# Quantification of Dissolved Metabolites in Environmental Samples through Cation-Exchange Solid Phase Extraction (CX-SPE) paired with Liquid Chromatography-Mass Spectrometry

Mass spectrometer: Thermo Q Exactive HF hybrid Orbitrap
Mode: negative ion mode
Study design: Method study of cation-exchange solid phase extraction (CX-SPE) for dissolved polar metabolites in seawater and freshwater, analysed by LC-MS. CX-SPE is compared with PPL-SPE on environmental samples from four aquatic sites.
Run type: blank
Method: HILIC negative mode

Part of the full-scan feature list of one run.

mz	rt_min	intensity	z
84.990	20.75	5.5e4	-
178.933	20.75	5.5e4	-
100.003	20.77	9.4e4	-
96.987	20.77	5.2e4	-
267.100	20.77	4.4e4	-
139.937	20.77	3.7e4	-
117.020	20.78	1.3e5	-
142.061	20.78	3.6e4	-
168.077	20.80	6.1e4	-
367.882	20.80	4.0e4	-
332.884	20.80	3.8e4	-
209.068	20.80	3.5e4	-
96.032	20.80	3.4e4	-
132.019	20.82	8.3e4	-
112.051	20.82	4.6e4	-
322.886	20.82	4.2e4	-
113.035	20.83	2.3e5	-
110.043	20.83	1.6e5	-
110.024	20.83	1.1e5	-
218.105	20.83	5.4e4	-
163.070	20.83	3.8e4	-
165.077	20.85	1.3e5	-
128.034	20.85	9.0e4	-
176.082	20.85	8.4e4	-
347.886	20.85	5.9e4	-
149.082	20.85	4.4e4	-
110.071	20.85	4.4e4	-
83.032	20.85	4.3e4	-
234.932	20.87	3.6e4	-
114.055	20.87	3.3e4	-
61.027	20.88	6.0e4	-
125.071	20.88	5.7e4	-
138.940	20.88	3.8e4	-
108.039	20.90	1.4e5	-
112.039	20.90	9.0e4	-
99.055	20.90	8.4e4	-
87.019	20.90	8.4e4	-
141.030	20.90	8.1e4	-
227.126	20.90	5.4e4	-
158.016	20.90	3.8e4	-
195.088	20.90	3.6e4	-
121.003	20.90	3.6e4	-
88.003	20.92	6.8e4	-
156.943	20.93	7.4e4	-
118.951	20.93	4.6e4	-
377.983	20.93	4.6e4	-
476.828	20.93	4.3e4	-
365.869	20.93	4.2e4	-
170.027	20.93	3.5e4	-
229.073	20.95	3.7e4	-
394.851	20.95	3.3e4	-
61.027	20.96	6.5e4	-
212.018	20.96	6.4e4	-
506.833	20.96	6.0e4	-
258.100	20.96	4.5e4	-
93.017	20.96	4.4e4	-
285.271	20.96	3.8e4	-
110.037	20.96	3.4e4	-
152.046	20.98	2.4e5	-
94.004	20.98	1.5e5	-
84.027	20.98	1.0e5	-
94.040	20.98	7.6e4	-
137.054	20.98	7.5e4	-
141.066	20.98	7.3e4	-
102.019	20.98	4.9e4	-
286.891	20.98	4.4e4	-
110.939	20.98	3.4e4	-
84.044	21.00	5.4e4	-
269.116	21.01	3.7e4	-
440.861	21.05	1.0e5	-
143.045	21.05	4.5e4	-
108.027	21.05	4.1e4	-
126.019	21.06	5.4e4	-
61.008	21.06	4.9e4	-
187.098	21.08	3.7e4	-
352.863	21.10	3.5e4	-
139.975	21.11	3.4e4	-
135.038	21.13	5.4e4	-
242.176	21.13	3.9e4	-
61.027	21.14	6.9e4	-
164.065	21.14	5.9e4	-
176.065	21.14	4.3e4	-
61.005	21.16	4.5e4	-
138.940	21.16	3.5e4	-
394.851	21.16	3.5e4	-
61.002	21.18	1.6e5	-
129.055	21.21	7.4e4	-
78.958	21.21	4.4e4	-
98.965	21.21	4.3e4	-
158.016	21.23	3.6e4	-
188.046	21.23	3.5e4	-
107.060	21.23	3.3e4	-
96.008	21.24	1.5e5	-
174.067	21.24	1.2e5	-
104.024	21.24	1.1e5	-
117.020	21.24	8.5e4	-
121.059	21.24	5.6e4	-
195.052	21.24	4.8e4	-
100.039	21.26	1.7e5	-
84.019	21.26	1.7e5	-
154.061	21.26	1.3e5	-
204.913	21.26	9.4e4	-
310.878	21.26	8.6e4	-
61.017	21.26	8.2e4	-
215.094	21.26	6.8e4	-
122.024	21.26	6.2e4	-
96.019	21.26	5.4e4	-
93.045	21.26	5.4e4	-
139.062	21.26	4.6e4	-
154.959	21.26	3.9e4	-
79.956	21.26	3.9e4	-
82.048	21.26	3.7e4	-
144.975	21.28	1.8e5	-
93.033	21.28	1.7e5	-
96.056	21.28	1.7e5	-
268.925	21.28	1.5e5	-
138.019	21.28	7.7e4	-
109.941	21.28	7.5e4	-
61.036	21.28	6.2e4	-
367.883	21.28	3.9e4	-
201.089	21.28	3.9e4	-
126.066	21.28	3.8e4	-
227.105	21.28	3.7e4	-
214.080	21.29	2.1e5	-
85.040	21.29	1.4e5	-
147.056	21.29	7.8e4	-
262.908	21.29	5.9e4	-
141.000	21.31	1.2e5	-
116.034	21.31	5.8e4	-
132.867	21.31	5.8e4	-
164.057	21.31	5.7e4	-
123.038	21.31	5.1e4	-
116.933	21.31	4.9e4	-
170.027	21.31	3.7e4	-
139.937	21.31	3.7e4	-
120.971	21.31	3.7e4	-
154.025	21.31	3.5e4	-
85.028	21.32	9.4e4	-
143.082	21.32	3.3e4	-
101.023	21.34	1.1e5	-
112.985	21.34	1.1e5	-
134.864	21.34	3.6e4	-
137.940	21.36	2.4e5	-
239.105	21.36	5.7e4	-
172.970	21.36	4.4e4	-
103.039	21.36	3.7e4	-
90.970	21.37	2.4e5	-
61.027	21.37	6.0e4	-
221.068	21.37	4.1e4	-
131.061	21.37	4.1e4	-
141.000	21.39	1.2e5	-
172.051	21.39	8.8e4	-
212.017	21.39	5.8e4	-
144.019	21.39	5.1e4	-
171.102	21.39	4.4e4	-
231.089	21.39	4.0e4	-
257.116	21.39	3.9e4	-
181.051	21.39	3.9e4	-
103.029	21.39	3.4e4	-
143.107	21.42	1.3e5	-
158.055	21.42	4.9e4	-
176.046	21.44	9.7e4	-
133.040	21.45	2.4e5	-
400.868	21.45	2.2e5	-
164.082	21.45	1.3e5	-
117.020	21.45	1.1e5	-
232.084	21.45	1.0e5	-
177.041	21.45	1.0e5	-
114.935	21.45	8.6e4	-
207.088	21.45	8.6e4	-
115.029	21.45	8.5e4	-
185.046	21.45	8.2e4	-
92.013	21.45	6.1e4	-
146.046	21.45	5.8e4	-
215.057	21.45	5.7e4	-
148.062	21.45	5.7e4	-
108.044	21.45	5.5e4	-
119.048	21.45	5.3e4	-
145.040	21.45	5.3e4	-
267.100	21.45	5.0e4	-
542.799	21.45	4.8e4	-
124.039	21.45	4.2e4	-
197.083	21.45	4.0e4	-
82.960	21.45	3.9e4	-
222.078	21.45	3.7e4	-
256.085	21.45	3.5e4	-
269.116	21.45	3.4e4	-
147.019	21.47	8.8e4	-
241.085	21.47	7.9e4	-
230.068	21.47	6.5e4	-
180.041	21.47	5.6e4	-
253.085	21.47	5.4e4	-
166.062	21.49	2.5e5	-
61.996	21.49	2.5e5	-
164.046	21.49	2.3e5	-
120.019	21.49	1.8e5	-
150.030	21.49	1.6e5	-
139.050	21.49	1.6e5	-
133.059	21.49	1.5e5	-
179.057	21.49	1.4e5	-
